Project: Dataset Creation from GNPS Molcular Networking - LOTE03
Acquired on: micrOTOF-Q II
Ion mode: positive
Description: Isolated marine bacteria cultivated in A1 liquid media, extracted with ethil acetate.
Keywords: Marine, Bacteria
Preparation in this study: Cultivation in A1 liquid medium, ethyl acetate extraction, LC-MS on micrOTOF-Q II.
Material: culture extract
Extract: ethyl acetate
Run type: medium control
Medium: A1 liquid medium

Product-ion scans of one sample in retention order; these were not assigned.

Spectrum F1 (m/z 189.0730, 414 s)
Large (25-100%)	116.0538
Small (0-25%)	88.9586 89.0370 92.0831 100.1151 101.0306 102.0501 103.0541 104.0637 106.0758 111.0811 114.0501 115.0366 117.0723 119.8355 128.0518 130.0604 132.0461 144.0434 147.0923 169.0720 172.0508

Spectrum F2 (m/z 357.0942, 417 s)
Large (25-100%)	339.0866 340.0844 357.0995
Small (0-25%)	96.0446 102.0487 106.0658 112.0461 123.0798 130.0677 172.0721 261.1271 265.0755 267.0468 269.0961 271.1127 272.0969 277.0937 278.1227 283.0497 293.1367 295.1429 296.1094 297.2346 306.1387 311.1758 313.1593 313.7985 320.1034 321.0775 324.1699 326.1314 330.1625 337.1442 341.1011 344.0914 355.1789

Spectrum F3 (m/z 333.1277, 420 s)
Large (25-100%)	130.0682 331.1418 333.1272
Small (0-25%)	103.0549 105.0555 108.0772 110.0879 112.1158 117.0682 128.0444 131.0671 146.0677 158.0694 159.0677 254.1129 255.0913 268.1038 269.0861 270.1259 275.1117 278.0916 282.1111 285.1551 286.0976 287.1162 288.1162 296.0999 299.1258 300.1222 302.1192 303.0053 313.1293 315.1079 316.1304 317.0778 317.1434

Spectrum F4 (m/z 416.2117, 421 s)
Large (25-100%)	102.1030 103.0432 104.0469 105.0272 107.0364 122.0698 124.0684 131.0758 235.0797 259.1763 268.1278 280.1210 283.1754 284.0876 284.1722 285.1184 286.1319 295.1679 302.1373 323.1687 324.0238 338.0966 352.1577 353.1797 354.0614 368.2093 369.0585 372.2605 377.0150 380.1505 382.2275 396.1910 397.0986 399.1454 400.1544 414.1429

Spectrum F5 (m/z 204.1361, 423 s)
Large (25-100%)	105.0691 119.0381 136.0644
Small (0-25%)	92.0235 94.0405 104.0664 109.1003 110.0592 111.0359 115.0564 116.0599 117.0568 118.0637 120.0492 123.0725 127.0380 129.0722 137.0521 138.0496 143.0804 144.0848 148.0670 170.0984

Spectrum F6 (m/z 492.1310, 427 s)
Large (25-100%)	277.1565
Small (0-25%)	107.0528 108.0569 119.0535 120.0789 121.0706 136.0792 261.1295 278.1572 279.1490

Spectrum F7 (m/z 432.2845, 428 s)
Large (25-100%)	415.2590
Small (0-25%)	120.0824 133.0903 263.1028 283.1730 309.1849 327.2018 328.2076 371.2313 372.2360 416.2586 417.2549

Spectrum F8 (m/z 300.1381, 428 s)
Large (25-100%)	130.0673 282.1245 283.1126 300.1349
Small (0-25%)	91.0521 103.0574 104.0510 113.0790 115.0564 118.0699 120.0820 128.0539 131.0672 132.0462 139.0864 140.0565 146.0637 155.0839 157.0798 158.0744 167.0674 254.1267 265.0941 284.1172 298.1290

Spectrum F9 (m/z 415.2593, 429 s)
Large (25-100%)	120.0437 121.0687 130.0684 133.0885 277.1489 278.1545 279.1743 282.1546 283.1255 300.1193 349.0973 379.1284 398.1516
Small (0-25%)	102.9760 128.0502 136.0726 227.0820 301.1017 304.1083 305.1531 317.1081 336.1477 337.8548 347.0960 352.1664 358.0379 367.1554 371.2173 377.0854 380.1313 381.0443 382.1194 395.1292 399.1131 400.1797 413.1273

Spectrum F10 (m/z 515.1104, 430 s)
Large (25-100%)	282.1264 300.1349
Small (0-25%)	130.0660 157.0777 258.1286 261.1228 277.1544 283.1256 298.1117 299.1255 301.1382 302.1424 513.2452

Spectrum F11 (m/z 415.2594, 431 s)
Large (25-100%)	89.0594 99.0569 107.0637 110.0778 130.0628 133.0909 138.0345 158.0804 237.2343 250.0692 253.1000 256.0556 271.1150 277.1616 278.1443 279.1500 283.1516 300.1226 309.1560 312.0863 313.1134 327.2129 329.1408 343.1543 347.0626 371.2292 372.2391 397.0900 397.2217 398.1244 399.1217 413.1987
Small (0-25%)	105.0715 197.8454 310.1037 351.1026

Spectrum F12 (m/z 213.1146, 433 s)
Large (25-100%)	115.0560
Small (0-25%)	98.0573 116.0574 140.0529 141.0581 195.0977

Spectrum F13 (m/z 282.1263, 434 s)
Large (25-100%)	130.0674 265.0887 282.1282
Small (0-25%)	91.0500 95.0802 96.0482 97.0469 98.0597 101.0249 103.0609 104.0421 106.0670 110.0583 112.0312 115.0533 117.0658 121.0746 122.0581 129.9827 136.0637 143.0731 145.0845 158.0557 167.0760 168.0796 169.0915 220.1997 225.1517 254.1252 262.1335 264.0722 266.0941 267.0910 273.0943 280.1270 280.2343

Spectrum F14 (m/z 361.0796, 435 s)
Large (25-100%)	110.0731 123.0807 124.0880 282.1122 333.0494
Small (0-25%)	95.0526 96.0488 97.0819 107.0012 107.0618 108.0631 109.0617 114.0393 125.0860 260.1087 261.1447 273.0688 283.1212 284.1071 297.0903 298.1133 301.1441 302.1138 315.0522 315.1566 316.1080 317.0619 318.1359 319.1539 328.0838 333.1564 344.1449 345.1294 356.0907 357.0757 359.1508

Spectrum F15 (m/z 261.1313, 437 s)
Large (25-100%)	103.0547 120.0822
Small (0-25%)	86.0570 91.0526 97.0387 98.0466 104.0575 105.0706 114.0564 121.0843 126.0453 131.0522 170.0807

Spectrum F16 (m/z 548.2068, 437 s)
Large (25-100%)	122.0656 261.1179 268.0897 285.1255 287.1108 288.0851 291.2426 292.0925 309.0989 333.0599 530.2643 532.2539
Small (0-25%)	120.0434 269.0714 271.1048 273.1209 284.1242 285.2213 286.0233 286.1201 312.2281 314.1431 331.0748 334.0528 337.1093 356.0808 369.1581 370.1069 416.2048 417.2061 444.0797 518.1817 529.2348 531.1488 531.2463 531.3952

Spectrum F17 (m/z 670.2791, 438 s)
Large (25-100%)	280.0984
Small (0-25%)	120.0787 121.0580 255.0706 260.0960 261.1150 264.0511 281.1107 282.1313 283.1401 287.0543 299.0651 300.7216 314.1231 315.0495 317.0769 333.0656 335.0863 340.0955 368.0823 374.1430 381.1122 382.1216 389.1724 393.1816 410.1768 410.6622 411.1213 412.1669 412.6605 413.1676 450.1854 565.2036 581.2232 638.3372 652.1625

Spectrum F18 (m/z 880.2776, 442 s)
Large (25-100%)	260.1061 315.0446 316.0474 317.0628 318.0791 333.0559 340.1036 356.0723 357.0867 361.0557 362.0636 363.0341 374.0782 397.0990 503.2798 575.1708 621.1705 623.1994 636.2220 639.1569
Small (0-25%)	272.0486 282.0935 313.0475 315.2122 344.0262 351.0230 365.1043 402.0910 404.0296 427.0974 541.1891 569.3147 576.1662 593.1527 617.2151 622.1454

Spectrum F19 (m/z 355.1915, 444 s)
Large (25-100%)	309.1850 319.1646 337.1754
Small (0-25%)	96.0729 97.0230 105.0626 107.0365 109.0939 120.0952 125.0624 126.0548 127.0370 130.1206 134.0632 219.0839 262.0906 263.1534 266.1006 268.0903 274.0708 281.1670 290.1380 291.1769 292.0909 293.1042 296.1225 310.0291 310.1743 320.1644 322.0824 323.3005 325.1249 336.2007 338.1529 339.1412 353.1398

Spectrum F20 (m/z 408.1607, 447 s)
Large (25-100%)	291.1100 373.1178 390.1498 391.1384 408.1631
Small (0-25%)	256.0968 257.1142 259.0823 265.0983 269.1071 271.1115 278.1877 281.1111 285.1114 292.1195 297.1021 298.1159 299.1162 300.1040 301.1146 309.0909 327.1234 328.1212 329.1277 333.1295 345.1299 347.1294 355.1184 362.1612 372.1421 373.2694 374.1240 375.1277 389.1809 392.1389 406.1927

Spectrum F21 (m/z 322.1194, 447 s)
Large (25-100%)	289.0988 291.0949 304.1252 305.1132 306.1283 320.1617
Small (0-25%)	91.0612 93.0274 95.0066 103.0567 108.0861 115.0634 119.0395 123.0935 127.1433 138.0513 184.0837 202.1798 257.0738 259.0952 260.0742 263.1511 268.1039 269.1453 275.0519 276.0526 278.1398 285.1064 285.1784 286.1844 287.1064 288.1802 290.1265 294.1336 303.1101 303.2416

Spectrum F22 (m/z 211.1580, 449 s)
Large (25-100%)	98.0557 114.0939 138.1306 154.0800
Small (0-25%)	86.0962 87.0942 94.0615 96.0411 97.0455 99.0680 108.0765 109.0816 110.0636 111.0928 112.0356 113.0758 115.0822 116.0650 122.0989 124.0726 125.0706 126.0743 136.1065 137.0742 138.0577 139.1327 153.0688 155.0840 155.1608 156.1414 157.1470 183.1532 194.1344

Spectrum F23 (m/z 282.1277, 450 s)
Large (25-100%)	99.0420 130.0726 262.0906 263.0913 282.1294
Small (0-25%)	89.0329 94.0580 96.1090 103.0591 104.0517 107.0486 112.0684 115.0542 116.0622 121.0360 128.0532 129.0537 140.0581 144.0803 155.8496 157.1066 158.0952 163.1145 181.1013 191.0655 223.1023 251.1350 252.1245 254.1195 255.0260 256.2035 264.1096 265.1395 266.0872 267.1326 280.1389

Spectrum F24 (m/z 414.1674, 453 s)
Large (25-100%)	98.0550 111.0230 116.0642 121.0646 130.0656 222.1263 262.1237 276.1043 278.1277 280.1552 286.0901 287.0728 306.1257 310.1776 310.3765 311.1123 319.1176 323.1047 326.1825 335.1244 345.1033 351.1180 352.1133 362.1572 368.1883 379.2315 380.1460 384.1708 385.1086 394.7513 395.1891 396.1721 397.1673 399.1760 400.1324 412.2089

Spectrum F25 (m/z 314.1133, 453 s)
Large (25-100%)	125.0739 283.1096 284.1100 288.1350 298.1197
Small (0-25%)	91.0532 92.0530 93.0668 94.0686 97.0692 102.0884 104.0477 109.0246 110.0875 115.0727 116.0427 118.0657 120.0577 123.0664 127.0825 128.0741 132.0452 136.0514 148.0594 153.0708 156.0593 262.0928 265.1010 266.1696 270.1231 286.1178 287.1328 295.0813 296.1097 297.1285 312.1516

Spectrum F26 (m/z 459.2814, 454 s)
Large (25-100%)	98.0659 103.0618 133.0946 268.1140 269.1175 270.0939 279.1377 280.1229 285.0736 300.1276 352.0746 372.1216 390.0619 395.1949 397.1449 402.1718 409.2106 411.1120 413.1873 429.1310 439.1072 441.1421 442.1381 443.1805 457.2164
Small (0-25%)	134.0819 168.1262 181.8992 311.0344 344.0502 369.2188 379.1054 398.2174 412.0304 414.1832 440.1342

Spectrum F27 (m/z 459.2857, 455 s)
Large (25-100%)	118.0678 120.0789 122.0407 133.0828 262.1263 263.0900 268.1106 280.0894 283.0778 285.1068 286.1253 301.1348 303.0938 309.1097 328.1014 332.1555 380.1568 396.1784 397.1350 407.0872 409.2049 414.2135 415.2623 424.1776 429.1379 439.1832 440.2374 441.2223 443.2441 457.1843
Small (0-25%)	111.1232 185.0924 300.1448 327.0394 346.0100 350.1953

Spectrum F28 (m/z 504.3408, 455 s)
Large (25-100%)	288.1303 298.1323 309.1883 316.1429 459.2872 502.2433
Small (0-25%)	98.0550 120.0832 137.0649 148.0549 277.0700 281.1785 286.1141 289.1307 291.3492 295.1912 299.3220 300.1420 314.1198 317.1269 321.1302 328.1463 331.1172 344.1031 351.1480 370.1104 374.0938 443.1568 457.1984 460.3007 468.1389 470.2312 477.2520 485.1981 488.1415 489.1929

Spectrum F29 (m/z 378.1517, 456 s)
Large (25-100%)	361.1320 378.1526
Small (0-25%)	94.0336 121.0993 134.0701 154.0499 262.0670 263.0871 266.0759 267.0801 269.1311 270.0849 271.1024 295.1021 300.1320 313.1163 315.1176 316.1303 319.1533 322.1825 323.1015 327.1434 329.1582 332.2083 333.1183 335.1417 341.1869 343.1473 344.0833 344.1893 345.1129 352.1622 360.1355 363.1086 363.1804 376.1937

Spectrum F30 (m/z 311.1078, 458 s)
Large (25-100%)	95.0376 100.0721 116.0977 130.0646 134.0652 135.0712 263.0781 264.0825 265.1046 267.1073 283.1069 293.1375 295.1085 309.1359
Small (0-25%)	96.0600 103.0594 105.0377 113.0340 114.0303 115.0740 117.0563 126.0949 136.0447 148.0323 163.0877 261.0446 266.0893 268.0088 268.1140 273.1244 278.1157 281.0683 282.1249 284.1253 289.0248 294.0987

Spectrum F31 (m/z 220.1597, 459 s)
Large (25-100%)	107.0591 135.0939
Small (0-25%)	48.0384 89.0390 91.0485 92.0410 93.0590 94.0679 95.0493 96.0566 98.0610 103.0445 105.1030 106.0475 106.9582 109.1370 115.0535 116.0815 119.0628 120.0666 121.0587 125.0710 130.0682 132.0498 134.1003 136.0917 158.1096

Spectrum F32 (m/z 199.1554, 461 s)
Large (25-100%)	100.0749 126.1281
Small (0-25%)	95.0463 96.0730 96.9839 98.0605 101.0755 102.0401 104.0464 108.0635 109.0465 109.0947 110.1084 110.9998 112.0773 114.0361 114.9681 115.0475 119.0871 125.8999 126.0364 127.0534 127.1351 128.1379 128.9579 129.1050 154.1156 154.1644 155.1340 172.1468

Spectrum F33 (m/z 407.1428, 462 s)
Large (25-100%)	275.1059 276.1034
Small (0-25%)	96.0496 97.0642 102.0310 110.0707 111.0945 112.0651 114.0900 123.0779 124.0991 125.0787 126.1290 127.0858 152.0594 153.1438 169.0678 209.1244 211.1505 258.0657 277.1796 281.0944 287.1622 319.1277 325.1072 344.1368 361.0869 371.1018 375.1361 377.1221 377.2415 388.0965 389.1653 390.0915 390.1685 405.1464

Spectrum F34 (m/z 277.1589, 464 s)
Large (25-100%)	107.0506 277.1585
Small (0-25%)	91.0520 103.0548 108.0504 113.0354 114.0472 119.0471 120.0609 121.0726 130.0708 136.0757

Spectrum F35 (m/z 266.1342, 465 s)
Large (25-100%)	154.0707 266.1308
Small (0-25%)	92.0604 94.0509 95.0843 96.0377 98.0015 100.0738 101.0263 103.0559 105.0614 107.0996 109.1053 110.0603 116.0451 117.0339 119.0346 121.0229 122.0151 122.0733 127.0523 128.0533 129.0542 130.0633 131.0696 134.0129 136.0623 137.0601 145.0747 146.0911 153.0615 155.0691 156.0562 160.1326 181.0743 264.1118

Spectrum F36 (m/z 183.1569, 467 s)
Large (25-100%)	94.0551 108.0701 109.0869 110.0655 114.0965 115.0649 138.1311 139.1288 140.0882 141.0725 171.9940
Small (0-25%)	96.9325 97.0612 99.1070 110.0062 111.0478 121.0820 122.0978

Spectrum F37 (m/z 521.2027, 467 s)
Large (25-100%)	311.0690 329.0869 352.1011 493.2143 494.2173 516.2406
Small (0-25%)	95.0179 267.0934 277.1555 283.0821 288.0890 293.1153 299.1339 308.1179 308.2307 309.0800 310.1357 312.0749 313.1144 328.0780 330.0960 331.0923 345.1049 353.1192 390.1670 438.1360 472.1834 475.2081 476.1875 491.1863 495.2172 501.1909 503.1931 505.2015 517.2610 519.2074

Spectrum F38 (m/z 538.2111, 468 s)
Large (25-100%)	261.1308 267.0688 277.1591 310.0627 311.0825 328.0732 329.0850 463.1416 474.1962 492.2074 510.2188 538.2144
Small (0-25%)	107.0443 110.0958 278.1473 305.0982 308.0870 309.1066 326.0799 327.1165 346.0773 351.0963 352.1076 353.1063 369.1260 370.1130 436.1416 446.1915 464.1372 475.2032 493.2115 508.2264 511.2301 515.2319 520.2107 536.2017

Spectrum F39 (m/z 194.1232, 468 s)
Large (25-100%)	103.0505 121.0679
Small (0-25%)	91.0487 92.0522 93.0690 94.0395 96.0819 97.9594 100.0660 104.0630 106.0546 107.0490 108.0904 115.0561 120.0628 122.0704 126.0525 127.0475 132.9588 136.0813 137.0878

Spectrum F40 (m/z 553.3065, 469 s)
Large (25-100%)	277.1569
Small (0-25%)	107.0516 136.0729 278.1582 314.1006 343.1818
